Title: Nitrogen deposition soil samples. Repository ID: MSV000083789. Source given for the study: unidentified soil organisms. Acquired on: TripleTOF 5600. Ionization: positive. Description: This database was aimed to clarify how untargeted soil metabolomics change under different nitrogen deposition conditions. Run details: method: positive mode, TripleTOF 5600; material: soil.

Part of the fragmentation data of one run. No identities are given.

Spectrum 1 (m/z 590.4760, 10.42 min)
m/z (Th)	Relative intensity
89.0614	0.03
97.0984	0.03
129.0527	0.02
155.0693	0.05
169.1963	0.02
173.0843	0.07
201.1108	0.04
373.1796	0.07
373.2053	0.02
395.3493	0.02
395.3690	0.06
501.2355	0.03
572.4374	0.02
573.2905	0.35
573.3150	0.05
573.3738	0.02
573.4118	0.03
590.4706	1.00

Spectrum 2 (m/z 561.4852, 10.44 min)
m/z (Th)	Relative intensity
508.4629	0.01
516.4002	0.02
526.4760	0.06
545.2659	0.06
561.4808	1.00

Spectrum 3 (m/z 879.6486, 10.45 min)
m/z (Th)	Relative intensity
116.9669	0.09
184.0776	0.04
195.0366	1.00
355.2943	0.05
384.3267	0.13
386.3405	0.25
401.3556	0.13
403.3554	0.05
667.6129	0.43
685.5910	0.05
685.6204	0.07
879.6578	0.77

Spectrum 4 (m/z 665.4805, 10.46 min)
m/z (Th)	Relative intensity
100.1126	0.06
364.3567	0.05
366.3775	0.05
381.3837	0.19
383.4005	0.24
418.2524	0.05
474.3104	0.15
530.3760	0.12
586.4374	0.27
647.6428	1.00

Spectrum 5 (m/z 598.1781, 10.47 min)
m/z (Th)	Relative intensity
80.0514	1.00
81.0705	0.06
163.1463	0.08
281.2445	0.11
295.1321	0.11
545.5250	0.11
563.4806	0.29
563.5056	0.35
580.5005	0.31
580.5438	0.04

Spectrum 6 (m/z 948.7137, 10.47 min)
m/z (Th)	Relative intensity
363.2786	1.00
587.4353	0.03
615.5002	0.04
646.6279	0.07
646.6584	0.05
647.6302	0.18
648.6282	0.06
708.5901	0.04
895.6937	0.04
895.7465	0.09

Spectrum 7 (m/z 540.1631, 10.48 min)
m/z (Th)	Relative intensity
73.0487	0.11
147.0653	0.27
149.0626	0.13
265.0213	0.14
267.0139	0.10
281.0502	0.50
282.0514	0.21
283.0491	1.00
284.0493	0.36
285.0473	0.45
326.9651	0.16
328.9698	0.14
329.9666	0.11
330.9597	0.16
419.0295	0.25
507.1017	0.49
523.1350	0.19
540.1616	0.30

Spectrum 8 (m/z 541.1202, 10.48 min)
m/z (Th)	Relative intensity
147.0664	0.02
148.0664	0.02
149.0633	0.03
281.0647	0.01
282.0504	0.03
283.0510	0.10
284.0493	0.13
285.0485	0.10
286.0444	0.02
328.9655	0.03
330.9662	0.02
346.0086	0.02
418.0325	0.02
419.0271	0.02
420.0365	0.06
508.1026	0.06
524.1378	0.03
541.1187	1.00

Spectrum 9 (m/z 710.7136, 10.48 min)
m/z (Th)	Relative intensity
100.1135	0.05
364.3594	0.09
366.3710	0.06
381.3831	0.30
383.3985	0.29
647.6431	1.00
665.6520	0.55

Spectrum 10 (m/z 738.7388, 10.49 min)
m/z (Th)	Relative intensity
74.0980	0.08
366.3564	0.04
381.3867	0.16
383.3968	0.16
411.3633	0.03
425.3294	0.03
549.4954	0.06
647.6440	1.00
648.6488	0.04
665.6544	0.89
666.6528	0.06
703.5885	0.05
721.5707	0.05
738.7295	0.14

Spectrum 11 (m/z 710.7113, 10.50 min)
m/z (Th)	Relative intensity
100.1128	0.04
364.3576	0.05
366.3735	0.04
381.3821	0.17
383.3993	0.18
647.6422	1.00
665.6543	0.63

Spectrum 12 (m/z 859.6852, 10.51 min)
m/z (Th)	Relative intensity
116.9678	0.04
195.0369	0.28
383.4058	0.04
647.6471	1.00
647.6872	0.06
665.6524	0.73
665.6978	0.09
748.5340	0.32

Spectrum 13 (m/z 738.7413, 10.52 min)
m/z (Th)	Relative intensity
74.0980	0.08
364.3523	0.04
366.3714	0.03
381.3848	0.09
383.3977	0.10
549.4933	0.03
647.6417	1.00
665.6509	0.81
738.7311	0.07

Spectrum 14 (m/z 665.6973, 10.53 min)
m/z (Th)	Relative intensity
100.1125	0.08
364.3564	0.08
366.3728	0.08
381.3827	0.29
383.3978	0.28
647.6392	1.00
648.6426	0.38

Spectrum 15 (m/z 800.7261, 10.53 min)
m/z (Th)	Relative intensity
100.1113	0.14
136.1137	0.14
384.3260	0.37
401.3513	0.27
620.5815	0.12
645.6207	0.20
647.6349	0.19
647.6595	0.50
649.6292	0.17
665.5892	0.74
665.6115	0.49
665.6528	0.68
665.6835	0.19
667.6202	0.27
683.5892	0.27
683.6318	0.13
701.6172	1.00
726.6105	0.12

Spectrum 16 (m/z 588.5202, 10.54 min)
m/z (Th)	Relative intensity
60.0466	0.07
95.0861	0.09
207.2071	0.07
252.2671	0.08
264.2665	0.12
265.2531	0.13
271.2390	0.05
282.2770	0.48
288.2591	0.06
300.2897	0.14
516.4653	0.10
534.5004	0.07
552.4916	0.24
552.5110	0.14
553.4852	0.07
570.4438	0.05
570.5023	1.00
588.5139	0.88

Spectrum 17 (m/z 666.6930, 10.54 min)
m/z (Th)	Relative intensity
100.1130	0.06
365.3633	0.04
366.3736	0.04
367.3788	0.04
381.3848	0.10
382.3903	0.12
383.4007	0.15
384.4040	0.14
648.6467	1.00

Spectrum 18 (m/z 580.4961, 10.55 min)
m/z (Th)	Relative intensity
273.2175	0.32
280.2733	0.23
290.2483	1.00
291.2293	0.27
308.2625	0.70
310.3104	0.16
314.2683	0.18
324.2596	0.16
326.2727	0.21
356.2820	0.17
400.3209	0.18
544.4573	0.37
544.4804	0.27
545.4409	0.21
545.4676	0.27
545.5108	0.16
562.5021	0.40
562.5347	0.57

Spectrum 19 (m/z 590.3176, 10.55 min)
m/z (Th)	Relative intensity
111.0442	0.06
129.0545	0.10
133.0859	0.09
173.0817	0.22
201.1128	0.15
252.2660	0.05
291.2235	0.09
335.2530	0.08
373.1732	0.04
373.1897	0.16
518.4814	0.05
554.5058	0.05
572.5231	0.10
573.2648	0.08
573.2936	1.00
573.3961	0.17
573.4155	0.08
590.3260	0.31

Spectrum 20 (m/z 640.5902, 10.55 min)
m/z (Th)	Relative intensity
95.0873	0.04
281.2638	0.30
353.2805	0.25
586.5393	0.43
604.5609	0.99
605.5146	0.82
605.5685	0.11
605.5894	0.11
622.5639	1.00

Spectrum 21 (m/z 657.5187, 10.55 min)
m/z (Th)	Relative intensity
81.0719	0.03
105.0713	0.03
159.1136	0.05
319.2262	0.05
337.2778	0.09
338.2707	0.04
338.2882	0.04
358.3098	0.55
375.3324	0.16
384.3100	0.05
384.3282	0.25
401.3574	0.21
622.4482	0.06
622.4788	0.14
639.5816	1.00
640.5028	0.06

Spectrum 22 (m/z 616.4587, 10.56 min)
m/z (Th)	Relative intensity
57.0746	0.23
71.0857	0.17
80.0504	0.05
89.0615	0.10
107.0486	0.21
121.1003	0.22
133.0888	0.12
159.1188	0.19
163.0739	0.13
177.1123	0.20
395.3526	0.10
581.4594	0.49
599.4276	1.00

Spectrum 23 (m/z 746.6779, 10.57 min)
m/z (Th)	Relative intensity
355.2981	0.07
367.2983	0.04
384.3260	0.46
401.3523	0.32
403.3660	0.04
665.5962	1.00
669.6044	0.08
669.6281	0.05
683.5972	0.20
687.6298	0.05
693.6304	0.04
701.6160	0.50
746.6876	0.11

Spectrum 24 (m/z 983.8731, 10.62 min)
m/z (Th)	Relative intensity
384.3277	0.24
399.3575	0.13
401.3538	0.34
664.5720	0.05
665.5967	1.00
666.6082	0.05
683.6075	0.13
947.8763	0.13
965.8546	0.34
983.8655	0.87

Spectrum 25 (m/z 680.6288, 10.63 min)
m/z (Th)	Relative intensity
81.0715	0.03
264.2659	0.04
364.3511	0.07
381.3676	0.09
381.3925	0.09
399.3572	0.77
399.3835	0.06
551.3192	0.06
609.3649	0.09
644.6140	0.34
645.5931	0.07
645.6189	0.17
645.6440	0.37
662.6166	1.00
663.4387	0.08
663.5035	0.05
663.6335	0.06
663.6581	0.07

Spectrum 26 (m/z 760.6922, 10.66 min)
m/z (Th)	Relative intensity
384.3253	0.23
395.3583	0.08
401.3494	0.27
665.5314	0.04
665.5965	1.00
683.5816	0.05
683.6139	0.14
701.6177	0.64
760.6811	0.09

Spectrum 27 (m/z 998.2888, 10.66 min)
m/z (Th)	Relative intensity
221.0863	0.05
223.0657	0.06
266.9948	0.11
281.0507	0.16
341.0212	0.24
355.0689	0.54
371.1009	0.58
429.0886	0.46
445.1208	0.38
503.1072	0.19
607.3303	1.00
663.5750	0.10
898.4843	0.06
963.2216	0.14
963.2795	0.10
963.8519	0.04
981.8743	0.14
998.2750	0.75

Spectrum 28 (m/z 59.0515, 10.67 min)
m/z (Th)	Relative intensity
41.0407	0.05
42.0126	0.06
42.0190	0.06
43.0203	1.00
43.8417	0.03
59.0521	0.03

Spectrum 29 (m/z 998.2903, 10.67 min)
m/z (Th)	Relative intensity
221.0826	0.08
266.9970	0.10
281.0534	0.26
297.0805	0.08
324.9864	0.05
341.0189	0.33
355.0702	0.72
371.1006	0.73
415.0226	0.06
429.0854	0.51
445.1174	0.54
503.1028	0.16
519.1247	0.08
607.3279	0.94
963.2131	0.09
963.2625	0.08
981.8990	0.07
998.2969	1.00

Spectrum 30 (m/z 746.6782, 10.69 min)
m/z (Th)	Relative intensity
355.2948	0.05
384.3257	0.42
401.3529	0.31
665.5969	1.00
669.6232	0.08
683.6066	0.22
687.6247	0.03
701.6175	0.55

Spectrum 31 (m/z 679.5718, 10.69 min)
m/z (Th)	Relative intensity
100.1138	0.02
364.3585	0.01
380.3792	0.02
381.3815	0.14
383.4278	0.02
395.3931	0.02
397.4111	0.11
550.4935	0.02
643.6024	0.02
643.6464	0.02
661.5798	0.03
661.6237	0.09
661.6495	0.11
661.6727	0.26
679.5702	1.00

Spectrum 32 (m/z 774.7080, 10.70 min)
m/z (Th)	Relative intensity
74.0972	0.53
125.0005	0.11
335.2604	0.25
384.3351	0.40
386.3526	0.20
401.3414	0.14
401.3665	0.51
665.5884	0.70
665.6074	0.79
667.6118	0.53
683.6107	0.18
685.6213	0.94
701.5718	0.54
701.6030	0.27
701.6354	0.63
711.5602	1.00
729.6456	0.92
774.7187	0.25

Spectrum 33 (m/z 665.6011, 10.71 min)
m/z (Th)	Relative intensity
100.1128	0.06
364.3564	0.04
366.3724	0.07
381.3837	0.20
383.4001	0.22
647.6419	1.00

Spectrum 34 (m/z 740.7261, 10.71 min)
m/z (Th)	Relative intensity
100.1154	0.07
145.1014	0.03
364.3595	0.08
366.3795	0.04
381.3811	0.55
383.3828	0.06
383.4037	0.28
542.4815	0.03
544.4951	0.05
578.5178	0.07
645.6264	1.00
647.6431	0.18
647.6813	0.09
663.6407	0.38
681.6155	0.08
681.6529	0.74
722.5226	0.06
722.5578	0.08

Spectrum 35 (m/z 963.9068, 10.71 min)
m/z (Th)	Relative intensity
364.3580	0.09
381.3774	0.17
381.3897	0.10
645.6052	0.19
645.6363	0.98
663.6360	0.24
740.5630	0.40
945.8239	0.04
945.8912	0.29
963.9094	1.00

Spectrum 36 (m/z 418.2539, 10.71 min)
m/z (Th)	Relative intensity
46.0670	0.14
46.0732	0.04
83.0485	0.09
101.0597	0.19
105.0747	0.11
111.0453	0.25
129.0532	0.74
129.0744	0.03
183.0979	0.19
201.1100	1.00
401.2112	0.42

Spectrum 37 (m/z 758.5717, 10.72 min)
m/z (Th)	Relative intensity
74.0983	0.05
184.0736	0.40
384.3231	0.04
386.3406	0.05
401.3549	0.03
412.3556	0.07
429.3809	0.03
663.6086	0.04
667.6064	0.09
681.6205	0.03
681.6467	0.04
695.6171	0.04
695.6366	0.16
695.6660	0.06
750.5452	1.00
758.5646	0.99

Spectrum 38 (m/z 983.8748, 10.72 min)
m/z (Th)	Relative intensity
384.3225	0.10
401.3473	0.06
401.3633	0.06
607.2993	0.14
607.3365	0.36
665.5967	0.83
666.5956	0.02
683.6067	0.13
898.5328	0.05
965.8218	0.03
965.8643	0.14
983.8755	1.00

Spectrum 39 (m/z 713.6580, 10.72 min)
m/z (Th)	Relative intensity
105.0716	0.05
277.2689	0.05
386.3417	0.30
403.3683	0.15
412.3559	0.24
414.3777	0.07
429.3782	0.13
429.3938	0.08
677.5878	0.06
695.6393	1.00
713.6615	0.20

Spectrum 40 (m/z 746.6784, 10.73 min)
m/z (Th)	Relative intensity
384.3257	0.35
401.3507	0.31
665.5972	1.00
666.6156	0.03
669.6237	0.07
683.6069	0.23
701.6153	0.62
746.6746	0.15

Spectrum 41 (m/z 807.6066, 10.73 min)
m/z (Th)	Relative intensity
259.2409	0.13
272.2524	0.14
272.2667	0.09
276.2704	0.47
277.2720	0.07
338.2957	0.08
508.3694	0.08
530.4918	0.45
532.5152	0.14
548.5103	0.58
618.5091	0.11
710.5616	1.00
710.6039	0.18
722.6214	0.09
723.5918	0.06
728.5638	0.46
750.5529	0.25

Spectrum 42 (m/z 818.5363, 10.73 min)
m/z (Th)	Relative intensity
665.6028	0.06
750.5235	0.57
750.5540	1.00
765.6527	0.06

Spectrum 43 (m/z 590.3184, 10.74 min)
m/z (Th)	Relative intensity
83.0501	0.03
89.0609	0.04
111.0468	0.09
129.0525	0.03
155.0723	0.09
165.0935	0.09
173.0818	0.19
201.1132	0.13
255.1622	0.04
329.1584	0.04
373.1893	0.30
447.2615	0.05
572.5032	0.07
572.5404	0.06
573.2894	1.00
573.4084	0.16
573.4296	0.09
573.4854	0.04

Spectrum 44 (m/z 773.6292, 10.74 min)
m/z (Th)	Relative intensity
272.2572	0.20
276.2685	0.36
355.3393	0.14
387.3378	0.13
429.3954	0.12
530.4901	0.45
548.4896	0.27
548.5081	0.62
666.5933	0.50
696.6356	0.99
710.5598	1.00
710.6044	0.23
714.6442	0.19
714.6670	0.15
720.5953	0.12
728.5650	0.25
755.6048	0.24
773.6199	0.56

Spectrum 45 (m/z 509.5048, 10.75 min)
m/z (Th)	Relative intensity
71.0885	0.03
107.0484	0.05
121.0648	0.06
133.0642	0.03
145.0622	0.08
212.2347	0.13
230.2444	1.00

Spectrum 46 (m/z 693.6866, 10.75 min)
m/z (Th)	Relative intensity
95.0877	0.03
100.1118	0.05
203.1768	0.06
366.3767	0.05
383.4048	0.27
392.4061	0.05
409.4142	0.19
411.3663	0.12
411.4379	0.03
675.6424	0.26
675.6726	1.00

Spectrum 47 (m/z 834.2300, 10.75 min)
m/z (Th)	Relative intensity
73.0489	0.05
122.0938	0.09
135.1127	0.07
150.1257	0.10
223.0811	0.10
241.2196	0.03
266.9993	0.07
281.0545	0.64
297.0794	0.11
341.0172	0.31
355.0674	1.00
371.0943	0.55
371.1257	0.06
429.0956	0.13
445.1273	0.07
750.5405	0.29
766.5145	0.35
816.6615	0.24

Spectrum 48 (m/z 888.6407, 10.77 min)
m/z (Th)	Relative intensity
548.5409	0.70
548.5814	0.06
566.5456	0.82
724.5444	0.08
724.5822	0.15
725.5641	0.05
742.5836	1.00
871.5672	0.05

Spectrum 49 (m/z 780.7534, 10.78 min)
m/z (Th)	Relative intensity
100.1170	0.05
146.9832	0.06
184.0750	0.80
413.3682	1.00
413.3931	0.10
507.3689	0.56
575.4783	0.24
645.6229	0.88
663.6329	0.13
681.6176	0.39
681.6477	0.84
721.4866	0.13
721.5140	0.40
723.6154	0.27
758.5662	0.61

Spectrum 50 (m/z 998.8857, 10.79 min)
m/z (Th)	Relative intensity
384.3317	0.09
401.3456	0.08
645.6433	0.05
665.5620	0.04
665.5968	0.65
681.5717	0.06
681.6241	0.04
683.5948	0.06
683.6354	0.04
963.8243	0.09
963.8562	0.15
963.8918	0.11
981.7966	0.07
981.8571	1.00
981.9076	0.15
998.8726	0.05

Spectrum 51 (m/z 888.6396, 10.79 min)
m/z (Th)	Relative intensity
298.2907	0.07
413.3414	0.09
413.3795	0.97
548.5400	0.56
566.5475	1.00
724.5523	0.30
724.6132	0.04
742.5558	0.27
742.5828	0.44
742.6151	0.19
888.6484	0.17

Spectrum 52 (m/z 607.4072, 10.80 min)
m/z (Th)	Relative intensity
105.0678	0.07
116.9681	0.03
195.0371	1.00
335.2448	0.15
351.2509	0.16
352.2456	0.04
439.4238	0.04
534.3049	0.20
565.5176	0.05
589.4456	0.31
607.4019	0.39

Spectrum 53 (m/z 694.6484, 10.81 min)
m/z (Th)	Relative intensity
109.0639	0.05
366.3647	0.04
384.4014	0.08
395.3831	0.06
413.3684	1.00
413.4124	0.04
658.5684	0.09
676.5814	0.18
676.6365	0.06
676.6817	0.33
677.5829	0.04

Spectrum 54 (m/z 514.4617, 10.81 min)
m/z (Th)	Relative intensity
79.0523	0.05
81.0685	0.18
83.0525	0.12
89.0578	0.13
95.0860	0.07
97.0648	0.61
102.0907	0.16
107.0836	0.12
109.0636	0.58
119.0787	0.12
123.1101	0.08
159.1134	0.05
163.1095	0.10
413.3810	1.00
414.3727	0.12
496.5117	0.21
497.3636	0.25
497.4468	0.17

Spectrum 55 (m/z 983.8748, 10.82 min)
m/z (Th)	Relative intensity
384.3245	0.18
401.3504	0.24
665.5906	1.00
666.5963	0.34
683.6021	0.20
947.8432	0.14
965.8563	0.32
983.8646	0.72

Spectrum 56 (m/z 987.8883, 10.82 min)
m/z (Th)	Relative intensity
355.3020	0.04
367.2944	0.06
384.3254	0.53
385.3236	0.04
386.3379	0.03
401.3538	0.52
665.5941	1.00
666.6038	0.11
667.6076	0.07
668.6102	0.12
669.6219	0.04
947.8460	0.05
965.8635	0.04
969.8786	0.04
983.8839	0.12
987.8901	0.33

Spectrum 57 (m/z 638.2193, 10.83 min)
m/z (Th)	Relative intensity
46.0685	0.10
296.3328	0.08
340.3634	0.07
353.2567	0.08
356.3637	0.10
356.3789	0.08
364.3484	0.08
381.3849	0.07
382.3838	0.17
584.5302	0.06
585.5107	0.07
603.5169	0.13
603.5535	0.16
620.5532	0.11
620.6146	1.00
621.4590	0.05
621.5040	0.14
638.2114	0.57

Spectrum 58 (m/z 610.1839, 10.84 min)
m/z (Th)	Relative intensity
73.0488	0.10
147.0663	0.09
221.0850	0.30
266.9998	0.33
281.0521	0.31
326.9648	0.06
355.0699	1.00
371.1005	0.04
400.9847	0.17
415.0366	0.09
489.0554	0.04
610.1821	0.58

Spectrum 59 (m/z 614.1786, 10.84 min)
m/z (Th)	Relative intensity
73.0482	0.11
147.0662	0.08
221.0838	0.15
222.0847	0.12
223.0825	0.15
267.0009	0.20
268.9957	0.23
269.9991	0.07
281.0522	0.11
283.0482	0.13
355.0702	0.15
356.0681	0.11
357.0682	0.71
358.0727	0.27
359.0672	0.41
402.9887	0.08
404.9894	0.08
614.1780	1.00

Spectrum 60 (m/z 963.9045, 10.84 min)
m/z (Th)	Relative intensity
364.3601	0.02
381.3838	0.08
645.6285	0.66
663.6382	0.15
927.8723	0.04
927.9024	0.02
945.8931	0.16
963.9028	1.00

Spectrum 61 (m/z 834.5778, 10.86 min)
m/z (Th)	Relative intensity
155.1024	0.04
172.1338	0.05
172.1672	0.03
383.1436	0.06
383.1538	0.05
439.1862	0.04
439.1984	0.08
495.2551	0.44
495.2752	0.04
495.2863	0.18
551.3018	0.04
551.3361	0.58
607.3542	0.07
607.3992	0.44
607.5436	0.06
663.4519	1.00
722.6248	0.06
834.5892	0.12

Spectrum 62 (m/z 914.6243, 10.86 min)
m/z (Th)	Relative intensity
207.1588	0.07
235.1535	0.21
252.1813	0.23
495.2698	0.10
551.3156	0.04
551.3348	0.12
607.3871	0.27
663.4541	1.00
680.4778	0.04
680.4923	0.06

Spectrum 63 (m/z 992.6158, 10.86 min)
m/z (Th)	Relative intensity
330.1693	0.09
551.3285	0.09
607.3923	0.19
663.4529	1.00
680.4789	0.12

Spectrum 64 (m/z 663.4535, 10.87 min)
m/z (Th)	Relative intensity
327.0789	0.08
383.1393	0.20
439.2015	0.41
495.2628	1.00
496.2625	0.03
551.3248	0.85
552.3266	0.14
552.3461	0.07
607.3862	0.71
608.3926	0.04
663.4490	0.54

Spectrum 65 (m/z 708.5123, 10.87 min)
m/z (Th)	Relative intensity
383.1411	0.04
439.2027	0.11
495.2658	0.52
551.3283	0.42
607.3889	0.59
663.4501	1.00
685.4268	0.32
708.5051	0.63

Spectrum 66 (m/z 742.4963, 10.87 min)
m/z (Th)	Relative intensity
80.0510	1.00
439.2036	0.08
495.2658	0.31
551.3276	0.32
607.3902	0.35
663.4524	0.69
742.4948	0.58

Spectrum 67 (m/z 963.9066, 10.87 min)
m/z (Th)	Relative intensity
364.3541	0.02
381.3824	0.08
645.6275	0.55
663.6395	0.15
927.8680	0.05
927.9073	0.02
945.8912	0.17
963.9039	1.00

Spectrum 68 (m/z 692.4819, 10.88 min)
m/z (Th)	Relative intensity
184.0724	0.59
383.1549	0.11
439.2112	0.17
495.2658	0.74
551.3292	0.62
607.3395	0.08
607.3700	0.08
607.3929	0.45
663.4507	1.00

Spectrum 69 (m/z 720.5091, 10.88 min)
m/z (Th)	Relative intensity
58.0671	0.05
184.0692	0.07
299.2587	0.40
384.3461	0.10
385.3343	0.14
386.3360	0.06
401.3596	0.06
402.3559	0.18
403.3594	0.06
495.2624	0.19
523.4688	0.48
607.4061	0.10
666.5963	0.07
667.6001	1.00
685.6041	0.07
685.6253	0.16
703.6207	0.17
703.6428	0.05

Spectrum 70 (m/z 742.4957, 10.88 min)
m/z (Th)	Relative intensity
80.0512	1.00
439.2048	0.08
495.2664	0.30
551.3270	0.36
607.3894	0.46
663.4518	0.76
664.4528	0.10
685.4311	0.03
742.4930	0.59

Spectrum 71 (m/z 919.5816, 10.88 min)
m/z (Th)	Relative intensity
80.0512	0.11
239.1491	0.06
257.1367	1.00
383.1431	0.06
439.2020	0.23
495.2608	0.57
551.3286	0.33
562.5652	0.03
607.3831	0.12
607.4221	0.04
663.4394	0.08
663.4724	0.03
664.4567	0.17
756.6092	0.03

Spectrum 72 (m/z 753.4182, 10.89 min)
m/z (Th)	Relative intensity
90.0928	0.03
251.0518	0.04
327.0807	0.26
383.1405	0.58
384.1403	0.04
439.2037	0.88
495.2630	1.00
496.2644	0.09
551.3269	0.17
552.3295	0.09
607.3856	0.04
607.4026	0.04
608.3888	0.06
663.4457	0.04
664.4506	0.18
685.4319	0.77

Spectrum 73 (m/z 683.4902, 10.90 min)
m/z (Th)	Relative intensity
384.3278	0.04
401.3528	0.07
440.2091	0.05
441.2098	0.05
442.2139	0.07
496.2830	0.05
497.2728	0.22
498.2754	0.25
552.3318	0.06
553.3187	0.06
553.3438	0.13
554.3380	0.26
609.3928	0.16
610.4022	0.39
647.6356	0.10
665.6216	0.09
666.4579	1.00

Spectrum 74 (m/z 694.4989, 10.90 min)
m/z (Th)	Relative intensity
413.3758	0.09
439.2004	0.10
441.1989	0.14
495.2591	0.42
495.2747	0.23
495.3070	0.10
497.2758	0.31
498.2760	0.25
551.3244	0.52
552.3411	0.11
607.3863	0.59
663.4243	0.38
663.4506	1.00
663.4894	0.18
665.4578	0.21
676.6583	0.10
676.7025	0.12
694.4935	0.47
